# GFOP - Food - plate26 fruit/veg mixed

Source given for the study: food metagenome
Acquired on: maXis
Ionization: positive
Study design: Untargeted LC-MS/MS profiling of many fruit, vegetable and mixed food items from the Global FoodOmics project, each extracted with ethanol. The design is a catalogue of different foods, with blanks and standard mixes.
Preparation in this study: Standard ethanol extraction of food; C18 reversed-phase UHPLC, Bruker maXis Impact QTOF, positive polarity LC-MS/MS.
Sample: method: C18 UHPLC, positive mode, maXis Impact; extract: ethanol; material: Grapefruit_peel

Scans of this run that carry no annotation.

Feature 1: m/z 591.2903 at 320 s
mz_values <- c(188.054, 206.080, 280.116, 281.121, 282.131, 283.094, 310.164, 329.135, 330.139, 331.141, 353.046, 404.242, 591.293)
intensity_values <- c(4, 6, 12, 3, 6, 5, 5, 100, 19, 3, 2, 2, 13)

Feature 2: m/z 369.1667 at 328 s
mz_values <- c(163.076, 311.089, 312.097, 315.086, 327.048, 327.087, 329.102, 339.088, 340.094, 341.102, 343.080, 357.097, 358.100, 369.166)
intensity_values <- c(5, 10, 12, 14, 5, 25, 26, 10, 8, 5, 100, 34, 17, 97)

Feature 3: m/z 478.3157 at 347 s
mz_values <- c(138.052, 154.048, 155.050, 180.065, 210.076, 228.085, 229.088, 432.272)
intensity_values <- c(3, 41, 3, 4, 13, 100, 14, 3)

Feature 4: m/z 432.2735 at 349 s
mz_values <- c(126.052, 138.054, 138.089, 154.049, 155.051, 164.070, 180.064, 192.064, 210.075, 211.081, 228.085, 229.089, 403.102)
intensity_values <- c(2, 3, 7, 57, 7, 3, 6, 3, 21, 3, 100, 9, 6)

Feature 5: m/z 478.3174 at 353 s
mz_values <- c(154.049, 155.053, 177.051, 180.065, 210.075, 228.086, 229.087, 399.067, 403.293, 429.120, 430.120)
intensity_values <- c(35, 4, 11, 6, 11, 100, 10, 8, 5, 7, 4)

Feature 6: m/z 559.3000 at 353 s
mz_values <- c(145.026, 177.053, 178.057, 248.126, 249.129, 312.180, 365.233, 383.255, 384.256, 483.295, 531.306, 532.306, 557.290, 559.301)
intensity_values <- c(15, 100, 8, 40, 5, 8, 3, 15, 3, 6, 10, 2, 4, 24)

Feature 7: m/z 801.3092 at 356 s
mz_values <- c(369.167, 370.170, 371.172, 455.131, 456.133)
intensity_values <- c(100, 22, 3, 12, 3)

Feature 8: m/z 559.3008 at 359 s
mz_values <- c(145.027, 177.053, 178.057, 248.126, 249.131, 283.094, 301.103, 312.180, 313.183, 383.253, 384.257, 531.304, 532.307, 559.300)
intensity_values <- c(13, 100, 10, 53, 9, 4, 3, 16, 4, 18, 4, 7, 3, 41)

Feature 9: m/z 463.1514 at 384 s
mz_values <- c(91.056, 93.069, 98.983, 107.084, 108.088, 127.014, 135.115, 136.118, 153.030, 181.061, 203.033, 215.033, 216.036, 243.060)
intensity_values <- c(8, 58, 20, 82, 5, 20, 100, 16, 14, 52, 30, 80, 13, 5)

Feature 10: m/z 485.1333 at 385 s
mz_values <- c(107.046, 108.053, 135.115, 148.995, 167.006, 176.116, 203.108, 215.043, 216.050, 248.042, 283.103, 284.113, 377.130, 485.132)
intensity_values <- c(12, 9, 10, 100, 12, 9, 7, 34, 18, 30, 18, 35, 9, 33)

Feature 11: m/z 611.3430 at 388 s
mz_values <- c(123.080, 127.037, 133.099, 137.095, 149.095, 161.132, 179.142, 189.054, 189.126, 191.143, 207.136, 208.138, 209.153, 225.146)
intensity_values <- c(8, 18, 13, 17, 18, 9, 10, 12, 18, 21, 100, 20, 18, 18)

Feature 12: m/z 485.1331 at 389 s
mz_values <- c(135.117, 148.996, 189.053, 215.044, 216.053, 245.116, 248.040, 283.106, 284.112, 287.144, 359.128, 377.138, 483.261, 485.132)
intensity_values <- c(9, 66, 100, 13, 6, 49, 14, 10, 16, 5, 5, 5, 5, 16)

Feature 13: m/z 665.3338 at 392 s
mz_values <- c(135.114, 136.116, 153.126, 163.038, 164.043, 175.039, 315.157, 352.165, 409.183, 423.175, 424.173, 589.333, 590.335, 663.371)
intensity_values <- c(11, 7, 15, 100, 8, 6, 11, 6, 19, 10, 6, 54, 25, 10)

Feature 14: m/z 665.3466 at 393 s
mz_values <- c(135.113, 189.056, 351.157, 352.158, 353.157, 409.181, 445.238, 589.332, 590.335, 591.339, 621.357, 663.365, 665.352)
intensity_values <- c(5, 7, 100, 22, 5, 10, 5, 38, 18, 5, 5, 11, 17)

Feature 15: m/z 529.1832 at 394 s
mz_values <- c(269.075, 270.084, 283.092, 284.098, 287.091, 383.203, 437.253, 527.276, 529.183)
intensity_values <- c(28, 5, 88, 17, 3, 3, 3, 4, 100)

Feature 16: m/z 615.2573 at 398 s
mz_values <- c(133.099, 137.095, 157.159, 191.139, 203.033, 283.092, 284.097, 301.103, 302.104, 462.128, 463.136, 464.135, 536.324, 615.258)
intensity_values <- c(13, 8, 11, 15, 6, 90, 10, 24, 6, 36, 35, 5, 5, 100)

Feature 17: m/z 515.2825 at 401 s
mz_values <- c(145.026, 177.052, 178.057, 259.118, 267.243, 425.245, 439.264, 440.271, 515.282)
intensity_values <- c(17, 41, 8, 16, 7, 5, 100, 27, 17)

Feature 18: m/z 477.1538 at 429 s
mz_values <- c(131.046, 189.053, 190.056, 202.026, 217.047, 218.051, 243.100, 244.101, 261.111)
intensity_values <- c(5, 100, 14, 7, 93, 12, 34, 6, 19)

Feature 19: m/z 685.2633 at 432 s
mz_values <- c(185.190, 214.021, 240.001, 241.005, 296.098, 297.106, 313.103, 314.106, 315.105, 328.093, 514.121, 515.126, 516.133, 685.261)
intensity_values <- c(3, 9, 29, 5, 3, 6, 100, 21, 3, 3, 62, 28, 6, 82)

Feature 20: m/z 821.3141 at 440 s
mz_values <- c(273.110, 283.091, 301.103, 543.206, 544.197, 561.209, 562.211, 563.211, 821.314)
intensity_values <- c(3, 8, 6, 5, 2, 30, 13, 3, 100)

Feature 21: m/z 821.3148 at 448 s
mz_values <- c(189.053, 265.083, 283.093, 284.095, 301.105, 507.255, 525.189, 543.199, 544.200, 545.206, 561.212, 562.212, 579.224, 821.315)
intensity_values <- c(3, 1, 43, 6, 7, 1, 6, 39, 14, 5, 8, 4, 1, 100)

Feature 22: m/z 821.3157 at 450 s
mz_values <- c(189.058, 243.103, 261.110, 283.092, 284.097, 301.103, 302.106, 525.189, 543.197, 544.203, 561.208, 562.214, 563.213, 821.314)
intensity_values <- c(1, 1, 2, 12, 2, 10, 2, 1, 4, 2, 27, 9, 2, 100)

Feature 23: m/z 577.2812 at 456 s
mz_values <- c(107.049, 119.048, 163.037, 164.041, 175.038, 187.037, 189.054, 190.058, 201.053, 203.070, 243.101, 244.105, 261.111, 423.145)
intensity_values <- c(3, 4, 100, 13, 3, 3, 40, 3, 2, 3, 29, 4, 13, 5)

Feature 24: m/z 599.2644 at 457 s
mz_values <- c(135.115, 175.039, 203.032, 241.045, 242.053, 247.096, 283.094, 301.104, 435.212, 436.217, 462.128, 463.136, 597.247, 599.258)
intensity_values <- c(16, 17, 81, 42, 21, 59, 100, 16, 53, 21, 42, 32, 99, 86)

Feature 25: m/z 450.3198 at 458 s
mz_values <- c(137.132, 314.194, 332.293, 333.301, 450.322)
intensity_values <- c(5, 8, 100, 16, 85)

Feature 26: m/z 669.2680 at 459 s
mz_values <- c(196.011, 214.022, 240.002, 241.005, 267.097, 283.094, 284.096, 285.099, 298.081, 409.162, 484.113, 485.118, 486.128, 669.269)
intensity_values <- c(5, 7, 38, 3, 4, 100, 13, 3, 3, 8, 68, 31, 5, 79)

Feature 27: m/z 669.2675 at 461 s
mz_values <- c(196.011, 214.022, 240.003, 241.003, 267.094, 283.093, 284.096, 298.082, 409.155, 439.269, 484.113, 485.119, 486.125, 669.268)
intensity_values <- c(6, 7, 31, 6, 4, 100, 16, 5, 6, 3, 58, 28, 7, 79)

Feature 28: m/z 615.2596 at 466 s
mz_values <- c(135.116, 153.126, 173.057, 175.037, 187.037, 189.053, 190.057, 201.053, 203.032, 204.036, 215.032, 243.100, 244.104, 321.144)
intensity_values <- c(8, 22, 2, 4, 8, 27, 3, 10, 70, 8, 8, 100, 17, 3)

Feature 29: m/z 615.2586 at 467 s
mz_values <- c(135.112, 153.126, 175.040, 187.042, 189.054, 190.055, 201.053, 203.032, 204.037, 215.032, 243.100, 244.103, 321.139, 483.247)
intensity_values <- c(6, 30, 6, 5, 36, 4, 11, 74, 5, 6, 100, 11, 4, 9)

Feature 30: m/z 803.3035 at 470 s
mz_values <- c(189.051, 261.114, 283.090, 461.266, 483.247, 543.199, 544.202, 545.199, 803.306)
intensity_values <- c(5, 5, 10, 5, 5, 100, 38, 3, 90)
